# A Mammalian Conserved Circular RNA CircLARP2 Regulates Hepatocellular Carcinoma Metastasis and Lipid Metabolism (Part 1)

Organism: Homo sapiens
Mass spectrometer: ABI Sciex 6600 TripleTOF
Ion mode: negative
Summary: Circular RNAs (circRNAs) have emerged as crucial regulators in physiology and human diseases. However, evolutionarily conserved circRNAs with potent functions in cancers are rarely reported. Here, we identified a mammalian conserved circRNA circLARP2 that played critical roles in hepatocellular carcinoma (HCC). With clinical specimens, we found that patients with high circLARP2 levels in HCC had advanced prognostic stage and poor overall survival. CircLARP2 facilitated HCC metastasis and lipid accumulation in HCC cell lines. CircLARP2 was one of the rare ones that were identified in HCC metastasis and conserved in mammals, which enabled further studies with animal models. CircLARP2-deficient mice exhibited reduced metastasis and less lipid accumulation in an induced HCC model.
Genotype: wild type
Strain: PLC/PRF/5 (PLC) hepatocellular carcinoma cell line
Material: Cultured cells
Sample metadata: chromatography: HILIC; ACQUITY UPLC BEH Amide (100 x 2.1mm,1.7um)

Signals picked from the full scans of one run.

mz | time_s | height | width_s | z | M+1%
116.927 | 198 | 9.6e2 | 9 | - | -
891.486 | 198 | 8.6e2 | 4 | - | -
227.012 | 198 | 3.3e3 | 4 | - | -
821.517 | 198 | 1.9e3 | 4 | - | -
810.525 | 198 | 1.8e3 | 13 | - | -
371.116 | 198 | 1.6e3 | 7 | - | -
901.548 | 198 | 1.4e3 | 7 | - | -
812.543 | 198 | 1.3e3 | 14 | 1 | 47
819.504 | 198 | 1.1e3 | 4 | - | -
822.531 | 198 | 1.0e3 | 6 | 1 | 42
820.517 | 198 | 9.3e2 | 7 | - | -
893.479 | 198 | 9.0e2 | 4 | - | -
183.022 | 198 | 8.9e2 | 4 | - | -
789.554 | 198 | 8.7e2 | 10 | - | -
732.481 | 199 | 5.1e3 | 9 | 1 | 37
805.487 | 199 | 2.2e3 | 3 | - | -
339.099 | 199 | 1.5e3 | 8 | - | -
788.538 | 200 | 1.7e3 | 16 | 1 | 37
350.118 | 201 | 2.3e3 | 3 | - | -
746.497 | 201 | 8.6e2 | 12 | - | -
146.867 | 202 | 4.4e3 | 15 | - | -
333.113 | 202 | 2.7e3 | 5 | - | -
298.068 | 202 | 1.8e3 | 12 | 1 | 19
186.114 | 202 | 9.7e2 | 5 | - | -
192.067 | 203 | 4.2e3 | 4 | - | -
413.276 | 203 | 1.2e3 | 4 | - | -
335.112 | 203 | 9.9e2 | 13 | - | -
289.086 | 203 | 9.7e2 | 5 | - | -
358.093 | 204 | 4.3e3 | 6 | - | -
358.179 | 204 | 2.1e3 | 4 | - | -
74.025 | 204 | 1.3e3 | 4 | - | -
394.141 | 204 | 1.2e3 | 4 | - | -
201.102 | 204 | 4.0e3 | 6 | - | -
483.322 | 204 | 2.6e3 | 4 | - | -
244.329 | 204 | 1.4e3 | 4 | - | -
360.158 | 205 | 3.0e3 | 4 | 1 | 21
327.135 | 205 | 2.5e3 | 3 | - | -
148.863 | 205 | 1.8e3 | 22 | - | -
223.049 | 205 | 1.2e3 | 9 | - | -
462.988 | 205 | 1.1e3 | 13 | - | -
243.171 | 206 | 3.7e3 | 5 | - | -
295.075 | 206 | 2.2e3 | 4 | - | -
171.077 | 206 | 1.2e3 | 3 | - | -
779.439 | 206 | 9.1e2 | 4 | - | -
314.100 | 206 | 8.4e2 | 6 | - | -
295.078 | 206 | 2.0e3 | 5 | - | -
139.087 | 206 | 1.7e3 | 4 | - | -
172.063 | 206 | 1.3e3 | 4 | - | -
597.307 | 207 | 9.0e2 | 6 | - | -
375.131 | 208 | 2.7e3 | 6 | - | -
353.121 | 208 | 1.5e3 | 7 | - | -
751.405 | 208 | 1.1e3 | 5 | 1 | 37
303.049 | 209 | 4.3e3 | 9 | 1 | 19
261.089 | 209 | 2.7e3 | 5 | - | -
375.128 | 209 | 2.4e3 | 7 | - | -
293.071 | 209 | 2.0e3 | 5 | - | -
412.109 | 209 | 1.8e3 | 5 | - | -
453.309 | 209 | 9.4e2 | 4 | - | -
409.986 | 209 | 9.2e2 | 9 | - | -
130.087 | 209 | 4.3e3 | 4 | - | -
354.981 | 209 | 8.8e2 | 4 | - | -
328.224 | 210 | 5.6e3 | 5 | 1 | 25
560.274 | 210 | 3.2e3 | 3 | 1 | 29
565.169 | 210 | 9.2e2 | 3 | - | -
336.101 | 210 | 8.8e2 | 8 | - | -
456.120 | 211 | 4.6e3 | 5 | - | -
390.169 | 211 | 2.1e3 | 5 | - | -
549.127 | 211 | 1.4e3 | 5 | - | -
283.066 | 211 | 1.3e3 | 9 | - | -
366.148 | 211 | 1.2e3 | 3 | - | -
348.194 | 211 | 1.2e3 | 7 | - | -
193.980 | 211 | 1.2e3 | 10 | - | -
261.127 | 211 | 1.2e3 | 5 | - | -
134.037 | 211 | 4.7e3 | 4 | - | -
378.140 | 211 | 2.8e3 | 3 | - | -
119.051 | 211 | 2.5e3 | 8 | - | -
207.047 | 211 | 1.5e3 | 7 | - | -
413.282 | 211 | 1.2e3 | 6 | - | -
301.987 | 211 | 1.2e3 | 10 | - | -
180.489 | 211 | 1.1e3 | 3 | - | -
355.988 | 211 | 1.1e3 | 12 | - | -
382.490 | 211 | 1.0e3 | 6 | - | -
197.973 | 211 | 9.1e2 | 11 | - | -
144.104 | 211 | 8.6e2 | 3 | - | -
561.138 | 212 | 3.9e3 | 3 | 1 | 44
285.024 | 212 | 3.7e3 | 8 | - | -
475.068 | 212 | 3.3e3 | 3 | - | -
560.142 | 212 | 2.4e3 | 3 | - | -
367.081 | 212 | 2.2e3 | 5 | 1 | 24
647.165 | 212 | 1.2e3 | 3 | - | -
303.982 | 212 | 9.7e2 | 5 | - | -
354.989 | 212 | 9.1e2 | 4 | - | -
406.226 | 213 | 2.1e3 | 4 | - | -
195.976 | 213 | 1.5e3 | 12 | - | -
399.260 | 213 | 1.1e3 | 10 | - | -
422.140 | 213 | 1.1e3 | 3 | - | -
249.086 | 213 | 3.4e3 | 3 | - | -
542.314 | 213 | 2.3e3 | 3 | - | -
227.104 | 213 | 1.7e3 | 4 | - | -
185.059 | 213 | 1.4e3 | 3 | - | -
517.991 | 213 | 9.4e2 | 3 | - | -
261.092 | 214 | 3.4e3 | 5 | - | -
274.129 | 214 | 3.0e3 | 4 | - | -
144.044 | 214 | 1.8e3 | 3 | - | -
312.092 | 214 | 1.4e3 | 7 | - | -
245.063 | 214 | 1.2e3 | 8 | - | -
329.030 | 214 | 1.2e3 | 9 | - | -
337.119 | 214 | 1.0e3 | 6 | - | -
296.160 | 215 | 6.6e3 | 4 | - | -
527.250 | 215 | 6.6e3 | 3 | - | -
229.153 | 215 | 5.6e3 | 3 | - | -
293.150 | 215 | 4.7e3 | 5 | - | -
176.038 | 215 | 4.4e3 | 5 | - | -
314.106 | 215 | 2.9e3 | 4 | - | -
364.185 | 215 | 2.9e3 | 6 | - | -
247.079 | 215 | 2.9e3 | 8 | - | -
152.003 | 215 | 2.8e3 | 3 | - | -
162.022 | 215 | 2.5e3 | 5 | - | -
293.076 | 215 | 2.3e3 | 7 | - | -
761.513 | 215 | 2.0e3 | 9 | - | -
197.052 | 215 | 1.9e3 | 5 | - | -
300.043 | 215 | 1.5e3 | 4 | - | -
206.046 | 215 | 1.2e3 | 7 | - | -
264.107 | 215 | 1.2e3 | 3 | - | -
262.091 | 215 | 1.1e3 | 16 | - | -
284.772 | 215 | 8.9e2 | 5 | - | -
278.084 | 215 | 6.4e3 | 5 | - | -
125.071 | 215 | 6.3e3 | 3 | - | -
356.061 | 215 | 5.5e3 | 4 | - | -
157.062 | 215 | 4.5e3 | 6 | - | -
144.869 | 215 | 4.3e3 | 7 | - | -
251.305 | 215 | 3.3e3 | 3 | - | -
266.023 | 215 | 3.0e3 | 3 | - | -
247.071 | 215 | 2.9e3 | 6 | - | -
158.083 | 215 | 2.8e3 | 5 | - | -
143.047 | 215 | 2.6e3 | 5 | - | -
218.093 | 215 | 2.3e3 | 47 | - | -
786.525 | 215 | 2.1e3 | 4 | - | -
213.087 | 215 | 2.1e3 | 3 | - | -
305.042 | 215 | 2.0e3 | 5 | - | -
209.100 | 215 | 2.0e3 | 3 | - | -
196.027 | 215 | 1.8e3 | 3 | - | -
79.956 | 215 | 1.7e3 | 4 | - | -
206.050 | 215 | 1.7e3 | 5 | - | -
128.039 | 215 | 1.6e3 | 6 | - | -
1143.660 | 215 | 1.4e3 | 6 | 1 | 105
302.063 | 215 | 1.2e3 | 10 | - | -
144.028 | 215 | 1.1e3 | 5 | - | -
335.107 | 215 | 9.0e2 | 4 | - | -
265.120 | 216 | 5.5e3 | 3 | - | -
128.892 | 216 | 5.2e3 | 6 | - | -
157.059 | 216 | 4.7e3 | 6 | - | -
154.063 | 216 | 3.3e3 | 4 | - | -
197.957 | 216 | 3.1e3 | 3 | - | -
697.358 | 216 | 2.9e3 | 3 | - | -
177.034 | 216 | 2.4e3 | 6 | - | -
345.056 | 216 | 2.3e3 | 5 | - | -
499.315 | 216 | 2.2e3 | 5 | - | -
311.105 | 216 | 2.1e3 | 3 | - | -
270.058 | 216 | 2.1e3 | 5 | - | -
407.017 | 216 | 2.0e3 | 4 | - | -
298.070 | 216 | 1.7e3 | 11 | - | -
258.053 | 216 | 1.7e3 | 8 | - | -
128.035 | 216 | 1.5e3 | 5 | - | -
199.953 | 216 | 1.4e3 | 2 | - | -
78.959 | 216 | 1.4e3 | 4 | - | -
259.920 | 216 | 1.3e3 | 3 | - | -
264.039 | 216 | 1.3e3 | 3 | - | -
599.325 | 216 | 1.1e3 | 4 | - | -
340.221 | 216 | 1.1e3 | 6 | - | -
243.027 | 216 | 1.0e3 | 3 | - | -
485.296 | 216 | 9.2e2 | 3 | - | -
269.053 | 217 | 5.8e3 | 5 | - | -
234.077 | 217 | 3.5e3 | 6 | - | -
199.075 | 217 | 3.1e3 | 5 | - | -
164.837 | 217 | 2.3e3 | 6 | - | -
268.801 | 217 | 2.0e3 | 5 | - | -
271.049 | 217 | 2.0e3 | 6 | - | -
180.034 | 217 | 1.9e3 | 5 | - | -
194.905 | 217 | 1.7e3 | 4 | - | -
161.840 | 217 | 1.5e3 | 2 | - | -
225.054 | 217 | 1.4e3 | 6 | - | -
159.845 | 217 | 1.3e3 | 4 | - | -
266.803 | 217 | 1.2e3 | 4 | - | -
210.843 | 217 | 9.5e2 | 10 | - | -
160.841 | 217 | 4.6e3 | 15 | - | -
116.927 | 217 | 4.0e3 | 6 | - | -
224.041 | 217 | 3.3e3 | 3 | - | -
233.080 | 217 | 2.8e3 | 5 | - | -
152.034 | 217 | 9.7e2 | 8 | - | -
162.839 | 218 | 5.1e3 | 15 | - | -
132.900 | 218 | 1.7e3 | 4 | - | -
248.972 | 218 | 1.6e3 | 6 | - | -
167.046 | 218 | 1.4e3 | 5 | - | -
143.106 | 219 | 1.3e3 | 13 | - | -
269.057 | 219 | 3.7e3 | 3 | - | -
138.019 | 219 | 1.5e3 | 32 | - | -
266.086 | 219 | 1.3e3 | 5 | - | -
339.993 | 219 | 1.2e3 | 5 | - | -
107.050 | 219 | 1.1e3 | 3 | - | -
183.137 | 219 | 1.0e3 | 16 | - | -
282.033 | 220 | 4.9e3 | 5 | 1 | 16
171.138 | 220 | 2.7e3 | 10 | - | -
153.868 | 220 | 2.4e3 | 9 | 1 | 11
321.999 | 220 | 1.3e3 | 5 | - | -
132.867 | 220 | 1.2e3 | 8 | - | -
384.917 | 220 | 1.1e3 | 5 | - | -
505.101 | 220 | 8.6e2 | 4 | - | -
141.016 | 221 | 5.0e3 | 11 | 1 | 9
307.056 | 221 | 5.0e3 | 5 | 1 | 13
199.803 | 221 | 4.0e3 | 5 | - | -
483.117 | 221 | 2.6e3 | 4 | - | -
314.173 | 221 | 1.9e3 | 5 | 1 | 13
382.916 | 221 | 1.6e3 | 5 | - | -
296.009 | 221 | 1.6e3 | 5 | - | -
98.026 | 221 | 1.4e3 | 3 | - | -
201.801 | 221 | 1.4e3 | 12 | - | -
291.098 | 221 | 1.3e3 | 5 | - | -
322.003 | 221 | 1.1e3 | 7 | - | -
157.123 | 221 | 3.0e3 | 49 | - | -
201.025 | 221 | 2.1e3 | 9 | - | -
631.316 | 221 | 1.9e3 | 5 | - | -
337.993 | 221 | 1.2e3 | 6 | - | -
233.159 | 221 | 1.1e3 | 11 | - | -
259.127 | 222 | 3.9e3 | 5 | - | -
631.306 | 222 | 1.9e3 | 7 | - | -
255.236 | 222 | 1.3e3 | 8 | - | -
98.025 | 222 | 1.2e3 | 35 | - | -
183.004 | 222 | 1.0e3 | 11 | - | -
143.109 | 222 | 9.3e2 | 7 | - | -
199.805 | 223 | 4.1e3 | 11 | - | -
116.928 | 223 | 2.1e3 | 6 | 1 | 13
331.150 | 223 | 9.5e2 | 3 | - | -
134.046 | 224 | 1.4e3 | 13 | - | -
248.969 | 225 | 1.5e3 | 10 | - | -
219.844 | 226 | 1.7e3 | 9 | - | -
257.818 | 226 | 1.3e3 | 5 | - | -
255.038 | 226 | 1.0e3 | 9 | - | -
218.102 | 227 | 6.2e3 | 9 | 1 | 14
255.822 | 227 | 1.4e3 | 6 | - | -
221.842 | 227 | 1.0e3 | 9 | - | -
270.977 | 227 | 2.5e3 | 5 | - | -
219.848 | 227 | 1.3e3 | 8 | - | -
247.074 | 227 | 1.2e3 | 5 | - | -
221.014 | 228 | 2.8e3 | 5 | - | -
115.020 | 228 | 2.1e3 | 9 | - | -
146.981 | 228 | 1.0e3 | 3 | - | -
87.009 | 229 | 1.5e3 | 6 | - | -
88.753 | 229 | 1.3e3 | 9 | - | -
233.077 | 229 | 3.2e3 | 7 | 1 | 14
71.014 | 229 | 1.3e3 | 8 | - | -
243.967 | 229 | 9.8e2 | 7 | - | -
269.053 | 230 | 3.3e3 | 8 | - | -
74.025 | 230 | 1.8e3 | 5 | - | -
186.461 | 230 | 1.2e3 | 10 | - | -
402.058 | 231 | 4.8e3 | 3 | - | -
132.012 | 231 | 3.0e3 | 11 | - | -
151.061 | 231 | 2.9e3 | 9 | - | -
288.958 | 231 | 2.4e3 | 3 | - | -
301.049 | 231 | 2.4e3 | 5 | - | -
423.116 | 231 | 2.1e3 | 3 | 1 | 24
459.016 | 231 | 2.1e3 | 4 | - | -
271.052 | 231 | 1.3e3 | 8 | - | -
372.082 | 231 | 1.1e3 | 5 | - | -
461.014 | 231 | 9.9e2 | 3 | - | -
311.118 | 231 | 9.7e2 | 5 | - | -
171.047 | 231 | 9.1e2 | 9 | - | -
111.020 | 231 | 4.9e3 | 5 | 1 | 8
367.032 | 231 | 3.6e3 | 5 | - | -
111.056 | 231 | 3.5e3 | 5 | - | -
403.057 | 231 | 2.9e3 | 7 | - | -
151.062 | 231 | 2.5e3 | 10 | - | -
623.319 | 231 | 1.9e3 | 3 | - | -
313.897 | 231 | 1.6e3 | 7 | - | -
333.006 | 231 | 1.2e3 | 3 | - | -
271.047 | 231 | 1.2e3 | 5 | - | -
275.062 | 231 | 1.1e3 | 14 | - | -
315.895 | 231 | 1.0e3 | 5 | 1 | 20
225.013 | 231 | 8.9e2 | 5 | - | -
248.082 | 232 | 4.7e3 | 9 | - | -
568.267 | 232 | 2.8e3 | 5 | 1 | 41
191.085 | 232 | 1.1e3 | 4 | - | -
239.986 | 232 | 1.1e3 | 6 | - | -
171.026 | 233 | 1.2e3 | 12 | - | -
259.076 | 233 | 1.1e3 | 6 | - | -
819.460 | 233 | 3.1e3 | 4 | 1 | 43
619.290 | 233 | 2.6e3 | 3 | - | -
103.040 | 233 | 2.1e3 | 4 | - | -
200.060 | 233 | 1.3e3 | 6 | - | -
147.063 | 233 | 1.1e3 | 4 | - | -
275.058 | 233 | 9.7e2 | 10 | - | -
546.279 | 234 | 1.6e3 | 6 | - | -
544.268 | 234 | 1.3e3 | 6 | 1 | 42
152.036 | 234 | 9.0e2 | 25 | - | -
183.137 | 235 | 8.8e2 | 13 | - | -
270.973 | 235 | 2.0e3 | 10 | - | -
598.308 | 235 | 1.7e3 | 3 | - | -
146.966 | 235 | 9.1e2 | 13 | - | -
651.352 | 236 | 1.2e3 | 4 | 1 | 46
649.336 | 236 | 9.2e2 | 4 | - | -
144.103 | 237 | 1.6e3 | 8 | - | -
202.073 | 237 | 1.5e3 | 5 | - | -
520.267 | 237 | 9.0e2 | 6 | 1 | 27
201.056 | 238 | 5.0e3 | 7 | - | -
254.088 | 238 | 4.2e3 | 6 | 1 | 12
496.268 | 238 | 3.0e3 | 4 | 1 | 28
625.333 | 238 | 2.6e3 | 5 | 1 | 33
312.048 | 238 | 1.5e3 | 4 | - | -
73.030 | 238 | 1.3e3 | 10 | - | -
635.321 | 238 | 1.1e3 | 5 | 1 | 33
637.335 | 238 | 9.0e2 | 3 | - | -
352.104 | 238 | 8.8e2 | 6 | - | -
199.071 | 238 | 5.6e3 | 6 | - | -
496.262 | 238 | 3.6e3 | 5 | 1 | 23
624.326 | 238 | 3.2e3 | 5 | - | -
312.045 | 238 | 1.5e3 | 6 | - | -
180.053 | 238 | 1.0e3 | 7 | - | -
318.036 | 238 | 1.0e3 | 4 | - | -
645.306 | 238 | 1.0e3 | 6 | - | -
339.066 | 238 | 9.7e2 | 5 | - | -
330.168 | 238 | 9.4e2 | 9 | 1 | 20
160.041 | 238 | 8.6e2 | 5 | - | -
215.102 | 239 | 2.6e3 | 4 | - | -
494.252 | 239 | 2.1e3 | 6 | 1 | 24
643.288 | 239 | 1.6e3 | 4 | 1 | 35
129.019 | 239 | 8.6e2 | 6 | - | -
609.305 | 240 | 1.9e3 | 4 | 1 | 27
176.038 | 240 | 1.2e3 | 6 | - | -
613.339 | 240 | 1.2e3 | 4 | 1 | 33
192.051 | 240 | 4.5e3 | 9 | 1 | 11
165.018 | 240 | 3.8e3 | 5 | 1 | 16
121.028 | 240 | 3.7e3 | 10 | 1 | 10
611.318 | 240 | 1.6e3 | 4 | - | -
684.292 | 240 | 1.3e3 | 4 | - | -
188.093 | 240 | 1.1e3 | 5 | - | -
659.275 | 240 | 1.0e3 | 4 | - | -
227.103 | 241 | 4.5e3 | 4 | - | -
595.286 | 241 | 3.1e3 | 7 | - | -
657.275 | 241 | 3.0e3 | 4 | - | -
91.022 | 241 | 2.6e3 | 4 | 1 | 9
185.056 | 241 | 1.6e3 | 4 | - | -
684.300 | 241 | 1.6e3 | 6 | - | -
278.023 | 241 | 1.2e3 | 7 | - | -
291.101 | 241 | 9.8e2 | 6 | - | -
334.078 | 241 | 8.9e2 | 4 | - | -
595.292 | 242 | 3.6e3 | 5 | 1 | 33
655.265 | 242 | 1.8e3 | 4 | 1 | 28
87.045 | 242 | 1.7e3 | 4 | - | -
321.056 | 242 | 1.1e3 | 9 | - | -
564.301 | 243 | 2.4e3 | 4 | 1 | 33
248.970 | 243 | 1.6e3 | 7 | - | -
294.038 | 243 | 1.5e3 | 11 | - | -
586.312 | 243 | 8.5e2 | 3 | - | -
585.300 | 243 | 2.2e3 | 4 | - | -
276.076 | 243 | 1.4e3 | 8 | - | -
596.288 | 243 | 1.0e3 | 6 | - | -
277.073 | 244 | 5.2e3 | 6 | 1 | 12
645.292 | 245 | 1.0e3 | 4 | - | -
414.086 | 246 | 1.5e3 | 10 | - | -
294.034 | 246 | 9.8e2 | 7 | - | -
201.026 | 247 | 1.3e3 | 9 | - | -
371.226 | 247 | 1.2e3 | 5 | - | -
318.097 | 248 | 4.3e3 | 7 | - | -
406.116 | 248 | 2.8e3 | 9 | - | -
410.131 | 248 | 1.6e3 | 4 | - | -
176.037 | 248 | 1.3e3 | 11 | - | -
397.131 | 248 | 9.3e2 | 5 | - | -
383.956 | 248 | 8.9e2 | 5 | - | -
347.112 | 249 | 4.3e3 | 5 | - | -
353.102 | 249 | 4.1e3 | 7 | - | -
246.073 | 249 | 4.0e3 | 7 | - | -
72.009 | 249 | 2.4e3 | 7 | - | -
187.110 | 249 | 2.0e3 | 5 | - | -
670.251 | 249 | 1.9e3 | 5 | 1 | 42
487.114 | 249 | 1.9e3 | 5 | - | -
138.019 | 249 | 1.5e3 | 21 | - | -
338.108 | 249 | 1.5e3 | 3 | - | -
462.152 | 249 | 1.3e3 | 7 | - | -
317.104 | 249 | 1.1e3 | 9 | - | -
319.107 | 249 | 1.1e3 | 7 | - | -
485.132 | 249 | 1.1e3 | 6 | 1 | 32
616.210 | 249 | 8.8e2 | 4 | - | -
142.066 | 249 | 5.9e3 | 7 | - | -
430.150 | 249 | 5.0e3 | 6 | - | -
245.114 | 249 | 3.6e3 | 7 | - | -
103.054 | 249 | 3.3e3 | 7 | - | -
655.217 | 249 | 3.0e3 | 5 | - | -
225.063 | 249 | 2.6e3 | 9 | - | -
255.260 | 249 | 2.3e3 | 11 | - | -
374.137 | 249 | 2.2e3 | 7 | 1 | 20
100.041 | 249 | 1.7e3 | 9 | - | -
277.017 | 249 | 1.7e3 | 6 | - | -
140.034 | 249 | 1.6e3 | 8 | - | -
158.060 | 249 | 1.5e3 | 9 | - | -
539.189 | 249 | 1.5e3 | 7 | 1 | 31
322.059 | 249 | 1.3e3 | 5 | - | -
308.106 | 249 | 1.1e3 | 5 | - | -
445.124 | 250 | 4.3e3 | 10 | 1 | 19
163.564 | 250 | 2.2e3 | 9 | - | -
186.056 | 250 | 2.2e3 | 6 | - | -
